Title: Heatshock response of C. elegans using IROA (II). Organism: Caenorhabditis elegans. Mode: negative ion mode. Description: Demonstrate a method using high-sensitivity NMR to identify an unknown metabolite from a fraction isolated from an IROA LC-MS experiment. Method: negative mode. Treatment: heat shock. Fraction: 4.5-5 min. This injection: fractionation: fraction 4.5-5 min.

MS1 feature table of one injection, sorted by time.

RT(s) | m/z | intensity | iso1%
256 | 388.873 | 4.6e4 | -
256 | 206.972 | 4.1e4 | -
256 | 177.091 | 3.9e4 | -
257 | 157.069 | 6.8e5 | -
257 | 160.079 | 2.7e5 | -
257 | 224.053 | 1.5e5 | -
257 | 115.059 | 8.8e4 | -
257 | 154.932 | 6.0e4 | -
257 | 286.024 | 5.3e4 | -
258 | 201.124 | 5.7e5 | -
258 | 164.035 | 4.2e5 | -
258 | 121.069 | 4.2e5 | -
258 | 173.045 | 3.7e5 | -
258 | 110.025 | 3.0e5 | -
258 | 112.999 | 1.1e5 | -
258 | 394.052 | 9.1e4 | -
258 | 112.982 | 8.8e4 | -
259 | 179.038 | 6.6e5 | -
259 | 178.842 | 5.9e5 | -
259 | 240.126 | 5.7e5 | -
259 | 458.086 | 5.2e5 | -
259 | 447.049 | 4.9e5 | -
259 | 167.034 | 4.5e5 | -
259 | 180.840 | 4.1e5 | -
259 | 239.122 | 2.8e5 | -
259 | 178.840 | 2.8e5 | -
259 | 384.079 | 2.2e5 | -
259 | 385.082 | 2.1e5 | -
259 | 158.082 | 1.8e5 | -
259 | 383.075 | 1.6e5 | -
259 | 277.129 | 1.4e5 | -
259 | 279.107 | 1.3e5 | -
259 | 269.078 | 1.2e5 | -
259 | 136.863 | 5.8e4 | -
259 | 357.216 | 5.7e4 | -
259 | 200.056 | 4.0e4 | -
259 | 155.977 | 3.4e4 | -
260 | 208.123 | 2.3e5 | -
260 | 406.144 | 1.8e5 | -
260 | 396.111 | 1.7e5 | -
260 | 207.117 | 1.7e5 | -
260 | 141.019 | 1.6e5 | -
260 | 206.111 | 1.2e5 | -
260 | 204.098 | 8.4e4 | -
260 | 112.973 | 4.8e4 | -
262 | 309.110 | 4.1e5 | -
262 | 141.012 | 3.8e5 | -
262 | 199.061 | 3.3e5 | -
262 | 181.050 | 2.5e5 | -
262 | 593.226 | 1.9e5 | -
262 | 149.024 | 1.9e5 | -
262 | 153.055 | 1.1e5 | -
262 | 371.231 | 9.2e4 | -
262 | 87.045 | 8.9e4 | -
262 | 330.202 | 6.4e4 | -
263 | 202.108 | 2.2e5 | -
263 | 318.191 | 1.2e5 | -
263 | 372.235 | 6.0e4 | -
263 | 315.166 | 4.9e4 | -
264 | 221.050 | 1.7e5 | -
264 | 112.999 | 1.2e5 | -
264 | 221.102 | 1.1e5 | -
264 | 255.087 | 1.1e5 | -
264 | 329.191 | 5.9e4 | -
264 | 328.187 | 5.8e4 | -
264 | 152.035 | 4.8e4 | -
265 | 286.176 | 6.6e5 | -
265 | 299.220 | 5.2e5 | -
265 | 287.180 | 4.6e5 | -
265 | 298.217 | 4.6e5 | -
265 | 297.213 | 3.0e5 | -
265 | 203.056 | 2.3e5 | -
265 | 245.113 | 1.3e5 | -
265 | 214.071 | 8.9e4 | -
265 | 215.009 | 3.9e4 | -
266 | 285.095 | 1.8e5 | -
266 | 197.081 | 1.6e5 | -
266 | 237.043 | 5.9e4 | -
266 | 71.014 | 4.2e4 | -
267 | 275.160 | 6.6e5 | -
267 | 215.092 | 5.8e5 | 10
267 | 405.132 | 5.6e5 | -
267 | 201.022 | 5.5e5 | -
267 | 221.133 | 4.6e5 | -
267 | 276.164 | 4.0e5 | -
267 | 220.127 | 3.2e5 | -
267 | 188.067 | 3.2e5 | -
267 | 78.957 | 2.8e5 | -
267 | 305.160 | 2.0e5 | -
267 | 219.120 | 2.0e5 | -
267 | 288.156 | 1.9e5 | -
267 | 99.009 | 1.7e5 | -
267 | 201.112 | 1.2e5 | -
267 | 193.027 | 8.7e4 | -
267 | 289.159 | 8.5e4 | -
267 | 83.025 | 7.5e4 | -
267 | 263.058 | 5.1e4 | -
269 | 406.164 | 5.9e5 | -
269 | 205.108 | 5.3e5 | -
269 | 205.053 | 5.3e5 | -
269 | 135.050 | 4.8e5 | -
269 | 348.107 | 4.3e5 | -
269 | 138.060 | 4.2e5 | -
269 | 245.102 | 3.3e5 | -
269 | 125.060 | 2.7e5 | -
269 | 183.066 | 2.3e5 | -
269 | 259.118 | 1.8e5 | -
269 | 141.055 | 1.7e5 | -
269 | 202.072 | 1.4e5 | -
269 | 305.123 | 1.2e5 | -
269 | 130.051 | 1.0e5 | -
269 | 303.106 | 9.0e4 | -
269 | 112.990 | 8.0e4 | -
269 | 111.009 | 6.0e4 | -
269 | 190.017 | 5.6e4 | -
270 | 131.035 | 4.8e5 | -
270 | 185.045 | 3.3e5 | -
270 | 132.074 | 2.9e5 | -
270 | 169.050 | 2.6e5 | -
270 | 227.139 | 2.1e5 | -
270 | 198.922 | 6.2e4 | -
271 | 102.976 | 6.8e5 | -
271 | 133.080 | 3.2e5 | -
271 | 134.087 | 2.7e5 | -
271 | 178.957 | 2.7e5 | -
271 | 150.027 | 2.5e5 | -
271 | 305.080 | 2.1e5 | -
271 | 238.176 | 1.4e5 | -
271 | 261.135 | 8.5e4 | -
272 | 113.061 | 3.1e5 | -
272 | 247.081 | 2.4e5 | -
272 | 260.133 | 2.4e5 | -
273 | 345.077 | 5.7e5 | -
273 | 259.129 | 2.7e5 | -
273 | 245.066 | 1.3e5 | -
273 | 331.101 | 8.0e4 | -
274 | 215.001 | 3.8e5 | -
274 | 508.016 | 2.8e5 | -
274 | 300.192 | 2.4e5 | -
274 | 218.114 | 2.1e5 | -
274 | 313.235 | 1.9e5 | -
274 | 301.195 | 1.8e5 | -
274 | 314.239 | 1.7e5 | -
275 | 122.072 | 6.7e5 | -
275 | 96.969 | 6.7e5 | -
275 | 776.188 | 6.2e5 | -
275 | 221.133 | 5.3e5 | -
275 | 792.150 | 4.9e5 | 46
275 | 775.184 | 4.7e5 | -
275 | 791.146 | 4.3e5 | -
275 | 790.144 | 3.1e5 | -
275 | 220.126 | 2.7e5 | -
275 | 455.075 | 2.3e5 | -
275 | 207.032 | 2.1e5 | -
275 | 803.187 | 2.0e5 | -
275 | 219.122 | 1.6e5 | -
275 | 199.097 | 1.6e5 | -
277 | 456.079 | 4.7e5 | -
277 | 774.181 | 4.1e5 | -
277 | 205.071 | 2.0e5 | -
277 | 454.072 | 1.8e5 | -
277 | 342.087 | 1.4e5 | -
277 | 229.107 | 1.1e5 | -
278 | 765.152 | 5.7e5 | -
278 | 762.141 | 5.7e5 | -
278 | 191.019 | 5.4e5 | -
278 | 763.145 | 4.9e5 | -
278 | 764.148 | 4.9e5 | -
278 | 351.032 | 4.6e5 | -
278 | 200.085 | 4.6e5 | -
278 | 241.011 | 4.0e5 | -
278 | 277.092 | 3.7e5 | -
278 | 361.065 | 3.6e5 | -
278 | 177.107 | 3.3e5 | -
278 | 247.031 | 3.1e5 | -
278 | 360.062 | 2.8e5 | -
278 | 183.066 | 2.6e5 | -
278 | 221.045 | 2.6e5 | -
278 | 178.113 | 2.5e5 | -
278 | 175.094 | 2.2e5 | -
278 | 165.019 | 2.0e5 | -
278 | 218.103 | 1.8e5 | -
278 | 133.014 | 1.7e5 | -
278 | 359.059 | 1.5e5 | -
278 | 97.778 | 1.3e5 | -
278 | 94.768 | 1.1e5 | -
279 | 245.102 | 6.5e5 | -
279 | 407.057 | 6.1e5 | -
279 | 273.076 | 3.0e5 | -
279 | 131.035 | 2.4e5 | -
279 | 280.099 | 2.3e5 | -
279 | 334.043 | 2.3e5 | -
279 | 243.086 | 2.3e5 | -
279 | 275.113 | 2.0e5 | -
279 | 140.047 | 1.9e5 | -
279 | 88.988 | 1.8e5 | -
279 | 246.028 | 1.8e5 | -
279 | 211.061 | 1.7e5 | -
279 | 227.092 | 1.7e5 | -
279 | 84.991 | 1.5e5 | -
279 | 259.081 | 1.3e5 | -
280 | 102.976 | 5.6e5 | -
280 | 246.145 | 5.3e5 | -
280 | 217.091 | 4.6e5 | -
280 | 215.055 | 4.6e5 | -
280 | 225.043 | 3.5e5 | -
280 | 333.040 | 3.3e5 | -
280 | 218.094 | 3.2e5 | -
280 | 135.030 | 1.7e5 | -
280 | 216.088 | 1.6e5 | -
280 | 251.059 | 1.6e5 | -
280 | 339.056 | 1.3e5 | -
280 | 147.029 | 1.3e5 | -
281 | 185.043 | 6.4e5 | -
281 | 269.163 | 6.4e5 | -
281 | 264.146 | 6.3e5 | -
281 | 217.071 | 4.7e5 | -
281 | 203.055 | 4.5e5 | -
281 | 268.159 | 3.9e5 | -
281 | 263.142 | 3.7e5 | -
281 | 209.064 | 3.4e5 | -
281 | 261.097 | 2.6e5 | -
281 | 261.136 | 2.5e5 | -
281 | 229.071 | 2.1e5 | -
281 | 178.977 | 1.3e5 | -
281 | 267.053 | 1.0e5 | -
281 | 100.004 | 8.5e4 | -
282 | 494.194 | 3.0e5 | -
282 | 254.141 | 3.0e5 | -
282 | 141.030 | 2.6e5 | -
282 | 172.070 | 2.4e5 | -
282 | 127.040 | 2.3e5 | -
282 | 495.198 | 2.1e5 | -
282 | 255.087 | 2.1e5 | -
282 | 273.097 | 1.5e5 | -
282 | 127.076 | 1.4e5 | -
282 | 277.129 | 1.2e5 | -
282 | 246.105 | 9.4e4 | -
282 | 155.035 | 8.7e4 | -
282 | 83.025 | 8.4e4 | -
282 | 136.051 | 6.4e4 | -
282 | 215.009 | 5.7e4 | -
283 | 303.147 | 2.3e5 | -
283 | 155.071 | 2.1e5 | -
283 | 223.064 | 1.1e5 | -
284 | 469.259 | 5.0e5 | -
284 | 152.072 | 4.0e5 | -
284 | 104.062 | 1.5e5 | -
284 | 241.069 | 1.1e5 | -
284 | 147.066 | 7.8e4 | -
284 | 486.236 | 6.7e4 | -
286 | 222.076 | 5.4e5 | -
286 | 197.081 | 3.8e5 | -
286 | 474.197 | 1.2e5 | -
286 | 475.200 | 1.2e5 | -
286 | 289.128 | 1.1e5 | -
286 | 287.113 | 5.8e4 | -
286 | 111.009 | 5.3e4 | -
286 | 188.100 | 4.6e4 | -
287 | 215.092 | 5.1e5 | -
287 | 187.080 | 4.8e5 | -
287 | 208.061 | 4.6e5 | -
287 | 123.048 | 4.5e5 | -
287 | 162.095 | 4.4e5 | -
287 | 336.066 | 3.1e5 | -
287 | 122.045 | 2.7e5 | -
287 | 141.057 | 2.5e5 | -
287 | 361.088 | 2.5e5 | -
287 | 199.080 | 2.4e5 | -
287 | 191.054 | 2.3e5 | -
287 | 120.038 | 1.8e5 | -
287 | 307.122 | 1.8e5 | -
287 | 236.105 | 1.8e5 | -
287 | 92.035 | 1.7e5 | -
287 | 362.091 | 1.7e5 | 40
287 | 213.076 | 1.6e5 | -
287 | 348.108 | 1.6e5 | -
287 | 104.035 | 1.5e5 | -
287 | 374.131 | 1.4e5 | -
287 | 185.074 | 1.4e5 | -
287 | 349.110 | 1.3e5 | -
287 | 373.128 | 1.3e5 | -
287 | 238.071 | 1.3e5 | -
287 | 171.058 | 1.3e5 | -
287 | 178.957 | 1.0e5 | -
287 | 102.028 | 1.0e5 | -
287 | 174.948 | 1.0e5 | -
287 | 198.077 | 9.6e4 | -
287 | 372.125 | 8.4e4 | -
287 | 343.100 | 7.7e4 | -
287 | 127.015 | 7.5e4 | -
287 | 91.031 | 6.1e4 | -
288 | 101.025 | 6.2e5 | -
288 | 280.082 | 6.1e5 | -
288 | 190.050 | 4.6e5 | -
288 | 165.058 | 4.5e5 | -
288 | 307.102 | 4.4e5 | -
288 | 117.038 | 4.3e5 | -
288 | 308.126 | 4.0e5 | -
288 | 347.112 | 4.0e5 | -
288 | 281.085 | 3.9e5 | -
288 | 186.077 | 3.8e5 | -
288 | 179.054 | 3.8e5 | -
288 | 114.028 | 3.5e5 | -
288 | 125.024 | 3.5e5 | -
288 | 226.072 | 3.5e5 | -
288 | 318.139 | 3.1e5 | -
288 | 200.084 | 3.1e5 | -
288 | 105.038 | 3.0e5 | -
288 | 292.122 | 2.9e5 | -
288 | 317.136 | 2.8e5 | -
288 | 164.055 | 2.7e5 | -
288 | 293.125 | 2.6e5 | -
288 | 259.118 | 2.1e5 | -
288 | 217.091 | 1.8e5 | -
288 | 291.119 | 1.7e5 | -
288 | 316.132 | 1.5e5 | -
288 | 235.102 | 1.5e5 | -
288 | 227.075 | 1.4e5 | -
288 | 282.088 | 1.3e5 | -
288 | 71.014 | 1.3e5 | -
288 | 284.161 | 1.2e5 | -
288 | 157.086 | 1.1e5 | -
288 | 149.055 | 1.1e5 | -
288 | 216.062 | 1.1e5 | -
288 | 460.181 | 1.0e5 | -
288 | 290.115 | 9.4e4 | -
288 | 148.051 | 9.1e4 | -
288 | 90.028 | 8.7e4 | -
288 | 109.041 | 7.9e4 | -
288 | 269.102 | 7.7e4 | -
288 | 234.098 | 6.2e4 | -
289 | 172.991 | 6.7e5 | -
289 | 225.074 | 3.6e5 | -
289 | 271.166 | 3.3e5 | -
289 | 303.108 | 6.3e4 | -
290 | 189.113 | 6.4e5 | 15
290 | 169.070 | 5.0e5 | -
290 | 327.090 | 4.2e5 | -
290 | 339.131 | 3.8e5 | -
290 | 168.067 | 3.6e5 | -
290 | 338.127 | 3.6e5 | -
290 | 337.124 | 2.4e5 | -
290 | 113.061 | 1.8e5 | -
290 | 317.124 | 9.5e4 | -
290 | 354.116 | 8.5e4 | -
291 | 181.014 | 5.6e5 | -
291 | 349.090 | 4.7e5 | -
291 | 125.060 | 2.3e5 | -
291 | 348.087 | 2.3e5 | -
291 | 419.084 | 2.2e5 | -
291 | 420.087 | 2.0e5 | -
291 | 409.050 | 1.9e5 | -
291 | 456.150 | 1.6e5 | -
291 | 349.113 | 1.6e5 | -
291 | 170.082 | 1.5e5 | -
291 | 213.070 | 1.3e5 | -
291 | 202.072 | 1.3e5 | -
291 | 194.988 | 9.7e4 | -
291 | 162.982 | 4.5e4 | -
291 | 139.014 | 4.3e4 | -
293 | 412.085 | 4.7e5 | -
293 | 352.124 | 3.8e5 | -
293 | 413.088 | 3.6e5 | 31
293 | 207.029 | 3.4e5 | -
293 | 350.118 | 3.0e5 | -
293 | 425.128 | 3.0e5 | -
293 | 424.125 | 2.9e5 | -
293 | 351.121 | 2.8e5 | -
293 | 207.050 | 2.3e5 | -
293 | 423.122 | 2.2e5 | -
293 | 141.057 | 1.7e5 | -
293 | 212.067 | 1.1e5 | -
293 | 208.054 | 8.9e4 | -
293 | 422.118 | 8.5e4 | -
293 | 98.071 | 5.0e4 | -
293 | 144.991 | 3.6e4 | -
294 | 259.013 | 1.5e5 | -
294 | 103.022 | 8.0e4 | -
294 | 448.052 | 5.3e4 | -
294 | 102.019 | 4.1e4 | -
295 | 270.099 | 5.4e5 | -
295 | 161.045 | 3.7e5 | -
295 | 155.034 | 2.6e5 | -
295 | 275.115 | 1.9e5 | -
295 | 138.019 | 6.1e4 | -
295 | 141.019 | 5.1e4 | -
295 | 144.881 | 5.1e4 | -
295 | 155.977 | 4.6e4 | -
295 | 175.094 | 4.4e4 | -
296 | 217.071 | 5.5e5 | -
296 | 266.085 | 5.1e5 | -
296 | 355.115 | 2.8e5 | -
296 | 207.930 | 2.6e5 | -
296 | 112.982 | 1.5e5 | -
296 | 172.070 | 3.6e4 | -
296 | 452.921 | 3.1e4 | -
297 | 176.064 | 4.2e5 | -
297 | 182.084 | 3.9e5 | -
297 | 181.081 | 3.4e5 | -
